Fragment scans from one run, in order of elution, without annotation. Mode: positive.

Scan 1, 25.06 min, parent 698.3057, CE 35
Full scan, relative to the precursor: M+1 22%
m/z = 255.0857 402.4150 567.3112 680.0023
RA = 39 48 29 100

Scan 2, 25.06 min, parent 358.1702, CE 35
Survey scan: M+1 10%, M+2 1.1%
m/z = 114.9171 150.0372 162.9780 208.8595 226.0305 241.0282 258.0097 258.7590 294.1692 294.9065 339.8126 340.8036
RA = 7 3 3 12 4 2 6 33 11 100 4 46

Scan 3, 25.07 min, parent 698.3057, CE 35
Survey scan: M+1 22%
m/z = 310.2919 359.0569 401.2616 447.6956 528.6414 536.9503 566.8171 637.4352 655.6945
RA = 9 17 26 22 100 39 56 34 27

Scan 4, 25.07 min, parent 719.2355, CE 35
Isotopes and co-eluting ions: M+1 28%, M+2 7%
m/z = 284.8759 343.2475 379.0939 515.1902 535.1462 552.8235 573.5617 643.0327 672.9348 701.3792
RA = 10 31 24 12 26 5 15 41 17 100

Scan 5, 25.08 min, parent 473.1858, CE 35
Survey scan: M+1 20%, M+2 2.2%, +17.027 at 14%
m/z = 245.0435 258.9222 264.0665 265.0467 294.1907 295.0974 302.2044 303.0647 311.2710 361.0941 368.3291 369.1888 370.8711 383.1005 395.0338 396.1460 396.9987 426.4809 427.3190 453.9081 455.2743 463.1524
RA = 3 2 22 9 3 6 8 4 3 5 100 19 4 4 12 4 3 8 5 6 6 3

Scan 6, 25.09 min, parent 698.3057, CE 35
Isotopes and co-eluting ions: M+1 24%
m/z = 461.4475 465.5193 565.7145 577.4682
RA = 85 61 100 53

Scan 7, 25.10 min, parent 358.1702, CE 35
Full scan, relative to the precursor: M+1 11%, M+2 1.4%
m/z = 114.9398 208.8227 226.0991 257.9628 258.8760 294.8565 339.7149 340.7186
RA = 5 11 2 5 30 100 5 42

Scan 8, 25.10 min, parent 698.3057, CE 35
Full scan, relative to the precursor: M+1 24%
m/z = 363.1438 406.3840 434.2284 452.2061 566.7951 578.4174 680.5450 682.4631
RA = 21 7 9 46 37 30 68 100

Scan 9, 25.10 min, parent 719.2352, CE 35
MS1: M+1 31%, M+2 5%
m/z = 304.9771 377.4021 379.1017 394.8444 415.1927 489.9484 492.9764 505.0513 515.5040 541.4860 553.1305 555.6159 570.3286 587.2031 657.3643
RA = 15 17 74 36 54 83 87 100 68 26 28 37 14 58 52

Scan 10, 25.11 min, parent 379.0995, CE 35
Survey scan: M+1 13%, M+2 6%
m/z = 176.1129 229.1615 247.0248 256.3177 264.0411 265.1759 270.8951 272.9646 288.1277 309.1014 316.2251 321.0822 321.7245 330.9428 334.2468 335.2205 343.3241 354.3671 360.6588 361.3243 369.2903 369.9782
RA = 4 8 100 4 8 6 11 7 5 4 12 7 10 8 5 15 14 10 24 27 10 6

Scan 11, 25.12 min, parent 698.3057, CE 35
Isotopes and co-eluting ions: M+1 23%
m/z = 326.2949 369.1950 400.9805 476.4694 536.2432 561.5128 564.0052 600.5397 608.2261 644.2064 679.5463 681.7014
RA = 80 37 100 72 29 21 18 80 87 47 35 34

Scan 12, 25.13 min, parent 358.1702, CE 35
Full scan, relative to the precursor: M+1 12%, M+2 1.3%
m/z = 114.9762 150.0430 162.9030 178.7998 208.9125 240.9418 258.0873 258.8447 277.0696 294.1918 294.9370 339.1920 340.6664
RA = 7 3 3 3 14 2 9 31 2 13 100 3 51

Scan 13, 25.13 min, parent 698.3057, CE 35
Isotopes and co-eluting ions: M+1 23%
m/z = 210.9279 306.9750 313.2133 335.1048 357.1409 403.1097 417.7997 566.8210 569.8995 608.2289 609.4907 611.7324 652.9470
RA = 32 100 48 28 33 22 26 20 67 58 43 43 39

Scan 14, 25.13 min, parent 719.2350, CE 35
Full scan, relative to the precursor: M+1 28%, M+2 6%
m/z = 314.2555 387.2644 421.0393 444.3523 446.4064 466.2850 511.1921 527.3534 536.4097 551.3248 552.1601 557.1179 566.9758 569.5682 587.0895 590.0030 613.0342 701.1152
RA = 15 14 31 10 26 32 9 9 20 26 4 73 100 29 49 59 14 51

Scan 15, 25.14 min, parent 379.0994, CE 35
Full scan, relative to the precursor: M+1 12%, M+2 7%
m/z = 217.0569 231.0289 247.1607 259.8097 263.1179 264.2604 265.0565 273.1706 312.2498 312.8814 319.2677 321.2551 332.3183 334.3192 343.2328 356.2286 360.2540 361.1824 364.1577 369.3020 369.9312 370.8530
RA = 7 7 100 6 6 11 7 5 6 4 6 17 12 5 17 10 13 22 5 71 6 11

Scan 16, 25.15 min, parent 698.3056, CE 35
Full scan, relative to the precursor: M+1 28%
m/z = 295.2168 320.2415 344.8884 403.2356 422.6829 459.1523 476.3470 478.2260 500.4270 534.9575 555.4777 564.0058 565.5338 569.5598 593.6546 607.3301
RA = 18 66 34 32 85 26 15 25 38 50 39 27 22 26 37 100

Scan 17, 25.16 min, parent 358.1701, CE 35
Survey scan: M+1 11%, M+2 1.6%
m/z = 114.9067 162.9084 208.9443 226.0927 257.9026 258.7503 294.8353 340.1308 340.8876
RA = 6 2 12 2 2 32 100 11 34

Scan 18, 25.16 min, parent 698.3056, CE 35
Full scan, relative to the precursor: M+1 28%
m/z = 209.1680 226.9754 265.1542 333.2564 395.0237 404.9770 421.2673 434.4797 453.3949 507.1414 519.2765 548.8824 565.2700 566.3937 567.2791 570.4656 611.4894 663.2398
RA = 30 10 8 16 28 17 11 15 9 6 27 10 30 55 100 29 6 94

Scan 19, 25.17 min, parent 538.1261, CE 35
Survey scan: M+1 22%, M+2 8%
m/z = 231.0804 306.1273 317.1569 333.9999 367.9953 395.1398 409.0638 520.3077
RA = 7 11 4 100 3 3 72 12

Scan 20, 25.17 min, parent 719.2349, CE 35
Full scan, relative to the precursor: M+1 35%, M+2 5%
m/z = 247.1937 365.0187 379.1464 395.3911 418.9966 423.3499 450.8239 457.4385 491.1546 548.2975 551.4368 553.0486 585.2318 586.4821 587.3721 629.0173 632.3615 655.4348 675.7419 700.2393 701.5028
RA = 5 15 42 9 7 6 12 9 7 22 11 42 15 15 34 22 19 14 7 16 100

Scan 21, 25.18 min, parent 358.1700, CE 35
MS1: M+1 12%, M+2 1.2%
m/z = 115.0226 133.0172 150.0779 151.1325 162.8844 179.0162 208.9660 226.0895 241.0625 258.8408 276.7931 294.3461 294.9832 339.9000 340.7329
RA = 7 2 2 2 3 2 11 2 3 41 2 25 100 12 48

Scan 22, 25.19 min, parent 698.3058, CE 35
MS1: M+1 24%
m/z = 341.8528 402.1555 420.0375 434.1992 441.7318 472.3073 476.1151 490.0203 565.3124 566.3835 582.0078 593.4160 608.3922 627.1802 634.2652 646.4671 662.2157 680.1326
RA = 24 29 33 28 38 44 13 22 78 74 52 21 25 52 11 22 100 36

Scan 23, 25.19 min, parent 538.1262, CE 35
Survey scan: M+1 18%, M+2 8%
m/z = 231.1531 306.0656 317.0710 334.0277 409.1074 520.2469
RA = 7 11 4 100 75 11

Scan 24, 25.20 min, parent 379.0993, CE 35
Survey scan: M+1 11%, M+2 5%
m/z = 187.1543 247.1347 249.1562 258.0133 264.9659 275.9898 277.0279 286.0783 289.0021 291.0547 306.1115 313.1295 316.9024 325.2939 333.2127 334.0942 343.3936 360.1371 361.0801 364.1784 369.3337 370.0327
RA = 10 100 10 14 9 8 9 8 11 9 10 9 12 13 20 26 10 33 69 15 90 24

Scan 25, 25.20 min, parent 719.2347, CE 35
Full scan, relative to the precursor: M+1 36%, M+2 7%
m/z = 244.1524 361.2222 363.2645 366.0273 418.9013 420.0783 490.5468 515.4181 550.6330 552.3730 553.1285 557.1486 583.7433 585.2161 591.6461 621.3704 626.0933 628.0836 639.3436 654.3106 670.8480 682.8414
RA = 34 40 40 66 63 42 35 28 42 60 100 78 43 23 88 23 21 40 60 56 70 29

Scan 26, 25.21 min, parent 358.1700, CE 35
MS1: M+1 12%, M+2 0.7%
m/z = 114.9090 149.9759 151.0810 162.8709 208.9607 226.0415 240.9991 258.0762 258.9284 294.2441 294.9208
RA = 9 3 3 3 13 3 4 10 29 18 100

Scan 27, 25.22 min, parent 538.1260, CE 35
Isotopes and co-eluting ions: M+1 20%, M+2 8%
m/z = 231.1076 306.0698 317.1800 334.0226 409.0745 520.2056
RA = 7 12 4 100 74 12

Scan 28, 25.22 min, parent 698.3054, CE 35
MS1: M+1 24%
m/z = 271.0351 288.9927 300.3166 320.7061 323.2436 392.8953 434.1340 476.4911 479.4681 518.4086 534.9542 536.1817 551.3840 561.3821 566.3371 579.1620 582.6259 589.3118 593.8054 607.4929 680.2792 681.2961
RA = 27 29 20 27 18 33 67 20 30 29 35 71 27 51 69 59 17 64 59 100 89 33

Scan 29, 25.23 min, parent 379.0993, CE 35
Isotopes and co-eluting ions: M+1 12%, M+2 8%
m/z = 213.0326 216.1752 230.1744 247.1132 250.1873 271.3042 276.8985 293.3460 313.1483 317.2135 330.9933 332.1290 333.0818 334.1066 335.1749 343.3000 354.3591 355.2923 360.1349 361.1251 369.3201 370.3379
RA = 9 19 17 46 12 11 13 9 10 10 12 20 16 22 17 9 13 9 10 57 100 22

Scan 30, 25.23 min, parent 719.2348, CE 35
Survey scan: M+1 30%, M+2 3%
m/z = 323.6765 347.2800 394.0308 396.1346 423.1774 437.0342 490.6784 497.3298 529.4807 538.2624 543.4354 551.9976 556.4421 564.3735 571.3190 583.4431 585.1398 587.6091 652.9769 662.9355 664.8413 702.1225
RA = 51 100 53 51 97 50 96 53 53 79 65 45 48 62 94 45 64 57 57 60 54 57

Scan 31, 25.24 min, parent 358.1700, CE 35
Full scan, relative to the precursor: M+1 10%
m/z = 114.8849 132.8907 150.0685 151.1488 162.8780 208.9968 226.0422 241.0715 257.8056 258.8630 294.3392 294.9726 339.6905 340.6993
RA = 6 2 3 5 3 14 4 3 5 38 23 100 9 52

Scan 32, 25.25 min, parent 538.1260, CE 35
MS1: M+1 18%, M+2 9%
m/z = 231.1253 306.0646 317.0185 334.0786 409.0735 520.1970
RA = 7 10 5 100 68 11

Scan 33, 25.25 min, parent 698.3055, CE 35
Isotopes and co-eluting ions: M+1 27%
m/z = 308.3546 391.1044 392.0661 420.1121 424.3124 462.4841 472.5193 490.4108 493.3436 499.2712 527.5185 536.1505 567.2928 570.0618 594.3629 595.2236 608.7264 619.8425 654.2477 666.8371 680.2659 681.0698
RA = 26 33 47 30 12 22 11 13 45 57 20 57 35 67 12 43 21 25 42 100 17 98

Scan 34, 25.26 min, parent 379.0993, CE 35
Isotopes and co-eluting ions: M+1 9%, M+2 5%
m/z = 216.1575 247.1357 249.0205 273.2888 287.9938 289.0684 290.0239 298.1766 304.2886 306.0217 312.7376 333.0813 334.0369 335.0798 342.1453 351.3678 354.8387 356.3622 360.4409 361.2421 369.3496 370.2365
RA = 25 62 10 12 14 17 12 17 13 21 33 64 32 17 12 11 19 10 100 90 69 49

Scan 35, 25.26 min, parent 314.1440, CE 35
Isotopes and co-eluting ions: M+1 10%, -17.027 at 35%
m/z = 134.8863 278.7159 295.8268 296.7219
RA = 18 3 10 100

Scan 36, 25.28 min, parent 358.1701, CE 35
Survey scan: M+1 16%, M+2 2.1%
m/z = 114.9129 150.0719 151.0343 162.8830 178.9164 196.0580 208.9882 226.0182 240.9578 258.0866 258.7989 294.3386 295.0550
RA = 8 3 7 3 4 2 12 3 3 9 28 24 100

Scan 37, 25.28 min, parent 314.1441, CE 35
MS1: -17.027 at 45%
m/z = 134.9693 278.9998 295.8985 296.7610
RA = 20 3 11 100

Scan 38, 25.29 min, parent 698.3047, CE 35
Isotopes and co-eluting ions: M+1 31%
m/z = 303.1502 326.2035 333.8399 351.0806 364.0201 400.2950 402.2311 425.4636 471.9645 476.3763 525.6696 536.2701 566.4661 640.3279 650.1844 654.1143 679.7000 680.3709 681.1621 681.9007 686.2094 689.0770
RA = 18 28 15 11 15 25 18 20 46 18 23 25 54 30 14 35 43 64 29 100 16 91

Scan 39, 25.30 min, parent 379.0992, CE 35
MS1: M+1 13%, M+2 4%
m/z = 181.0428 247.1330 259.0125 276.9529 287.2375 289.2005 291.2361 296.0542 309.0032 312.1296 319.2429 332.1525 333.2695 334.1372 335.2312 343.2311 351.1825 354.2613 355.2934 360.3680 361.1638 369.4292
RA = 9 47 11 22 11 21 13 10 11 11 8 16 26 28 10 26 11 28 9 31 100 45

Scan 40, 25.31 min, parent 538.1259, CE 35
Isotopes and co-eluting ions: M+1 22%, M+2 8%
m/z = 231.0368 306.0497 317.1382 334.1186 409.0742 520.2693
RA = 7 10 5 100 71 12

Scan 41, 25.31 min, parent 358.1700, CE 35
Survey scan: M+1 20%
m/z = 114.9347 133.0752 150.0782 151.0790 163.0233 178.9049 196.2380 208.9057 226.1006 241.1228 257.2351 258.0275 258.8651 277.0018 294.2892 294.9160 312.2163 312.9943 339.7445 340.6519
RA = 10 3 3 10 3 3 2 12 4 3 2 3 41 3 25 100 2 2 12 77

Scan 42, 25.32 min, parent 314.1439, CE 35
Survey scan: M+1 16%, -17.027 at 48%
m/z = 134.9642 296.0638 296.8081
RA = 24 19 100

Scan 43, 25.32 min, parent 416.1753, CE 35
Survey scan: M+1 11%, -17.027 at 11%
m/z = 152.0568 162.8041 166.0343 223.0296 302.8152 320.3103 320.9293 338.2975 338.9402 356.0836 397.1577 398.1864 398.8791
RA = 8 5 4 3 3 16 46 18 100 2 3 7 8

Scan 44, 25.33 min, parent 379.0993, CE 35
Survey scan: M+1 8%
m/z = 167.0064 216.0696 217.1145 230.0757 246.9549 274.1916 275.0052 276.8687 289.0471 315.2067 317.1664 331.1532 333.1507 334.1587 343.0644 351.2177 353.2412 360.3130 361.1829 362.2496 368.3918 369.4232
RA = 9 18 8 8 18 14 19 15 8 8 9 10 23 17 11 7 8 36 100 11 10 36

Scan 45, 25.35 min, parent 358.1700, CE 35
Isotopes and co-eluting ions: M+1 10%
m/z = 114.9599 132.9454 150.0520 151.1318 178.1474 179.0090 196.0068 208.8445 225.9854 229.2211 242.2166 257.2204 258.7372 276.9532 295.1131 312.2052 312.9749 348.7820
RA = 11 4 3 18 3 4 5 22 6 2 2 2 59 2 100 5 3 3

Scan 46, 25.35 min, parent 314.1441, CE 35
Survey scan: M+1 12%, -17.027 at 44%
m/z = 135.0534 295.2701 295.9371 296.7389
RA = 19 3 10 100

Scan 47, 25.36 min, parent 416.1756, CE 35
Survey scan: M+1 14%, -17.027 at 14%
m/z = 152.0692 162.9194 166.0332 222.8114 302.8888 320.0400 320.9742 338.3246 338.9306 356.1604 380.9170 398.6620
RA = 4 6 4 2 4 6 52 13 100 3 2 17

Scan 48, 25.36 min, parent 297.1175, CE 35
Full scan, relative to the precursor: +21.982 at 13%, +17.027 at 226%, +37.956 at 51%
m/z = 116.0625 120.9920 122.0055 134.9044 211.2184 233.0997 237.1108 239.1674 251.2434 252.1153 253.1699 255.3190 261.1281 262.9423 268.7900 275.1121 276.3278 278.1213 279.1223 279.8916 281.0801 282.2810
RA = 8 15 7 42 10 8 28 15 19 13 8 10 11 9 34 26 10 27 100 13 14 13

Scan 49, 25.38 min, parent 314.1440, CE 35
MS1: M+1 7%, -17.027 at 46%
m/z = 134.9691 152.1711 278.8323 296.0671 296.9188
RA = 25 2 2 20 100

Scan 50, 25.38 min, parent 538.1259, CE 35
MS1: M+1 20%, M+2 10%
m/z = 231.1477 306.0569 317.1943 334.0405 409.0844 520.1570
RA = 7 10 5 100 78 11

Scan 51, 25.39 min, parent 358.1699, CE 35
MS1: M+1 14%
m/z = 115.0180 129.0765 150.0932 151.0235 178.9394 196.1107 208.8885 226.0102 258.8171 293.1296 294.2411 295.0259 313.2231 314.2031 339.2708 339.8766 349.1207 349.8242
RA = 9 3 3 15 2 2 15 2 34 2 20 100 3 3 6 3 3 2

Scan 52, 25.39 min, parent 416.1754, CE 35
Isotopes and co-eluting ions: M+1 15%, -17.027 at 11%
m/z = 144.9355 151.9534 163.0070 166.0783 223.0338 302.8599 320.3104 321.0380 338.3547 339.0942 356.1229 398.6734
RA = 2 4 6 3 4 4 15 55 36 100 3 16

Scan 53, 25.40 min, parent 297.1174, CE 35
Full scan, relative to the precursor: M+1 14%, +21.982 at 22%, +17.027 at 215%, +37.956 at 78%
m/z = 120.9559 122.0507 135.0659 207.0984 215.0218 229.9916 237.0860 239.1946 243.2471 251.1263 254.3105 255.0350 261.1655 265.2607 267.0978 268.9987 275.1151 278.1048 279.1220 280.1934 281.3519 287.2831
RA = 10 8 20 6 9 8 20 6 10 18 6 15 7 6 9 7 8 26 100 7 5 18

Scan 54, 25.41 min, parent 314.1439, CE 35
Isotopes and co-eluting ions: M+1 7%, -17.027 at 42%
m/z = 135.0099 151.9863 286.3527 295.7063 296.8293
RA = 20 3 6 7 100

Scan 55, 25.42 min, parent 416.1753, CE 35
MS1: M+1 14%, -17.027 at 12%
m/z = 152.0316 162.9785 166.0753 222.9576 303.1919 320.2346 320.9817 338.8451 397.3579 398.7701
RA = 3 4 3 2 2 8 45 100 2 9

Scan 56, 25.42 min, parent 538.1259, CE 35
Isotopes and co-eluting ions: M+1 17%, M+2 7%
m/z = 231.0889 306.0757 316.9978 334.1321 409.0536 520.3239
RA = 6 10 5 100 68 10

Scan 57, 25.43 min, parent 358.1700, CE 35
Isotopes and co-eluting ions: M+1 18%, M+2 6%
m/z = 114.9702 129.0978 133.1273 144.9947 151.0718 162.8506 178.8899 208.9520 225.9159 258.1652 258.9956 277.0993 294.2399 294.9531 296.3329 312.2078 329.2711 339.4216 340.6608
RA = 6 4 3 2 18 5 3 15 4 9 21 4 18 100 3 3 3 18 100

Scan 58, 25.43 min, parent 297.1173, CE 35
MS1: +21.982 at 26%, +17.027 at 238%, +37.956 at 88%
m/z = 121.0110 121.9846 135.0896 182.8118 216.8903 232.9696 237.0528 239.2523 241.1705 250.9078 252.0530 253.1599 255.9955 261.1538 266.3244 269.1174 269.7261 275.1992 278.2389 279.1768 280.1995 280.9615
RA = 26 11 15 10 8 10 38 12 8 28 16 7 9 10 9 9 7 22 27 100 11 17

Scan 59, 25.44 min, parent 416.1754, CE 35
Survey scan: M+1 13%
m/z = 162.9548 166.0285 222.8810 303.0648 320.1783 320.8769 338.8234 397.1590 398.2288 398.8596
RA = 4 3 2 3 5 47 100 4 8 6

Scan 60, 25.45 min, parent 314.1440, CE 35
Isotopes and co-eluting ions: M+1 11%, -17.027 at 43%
m/z = 134.8921 152.1034 286.3588 296.1031 296.8953
RA = 24 8 6 25 100

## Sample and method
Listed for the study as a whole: Petroselinum crispum, blank sample
MS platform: LTQ-FT (Thermo Fisher Scientific)
Sample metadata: organism: Petroselinum crispum; tissue: shoot; treatment: cultivation shelf grown; cultivar: Paramount
Data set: LC-MS analysis of parsley
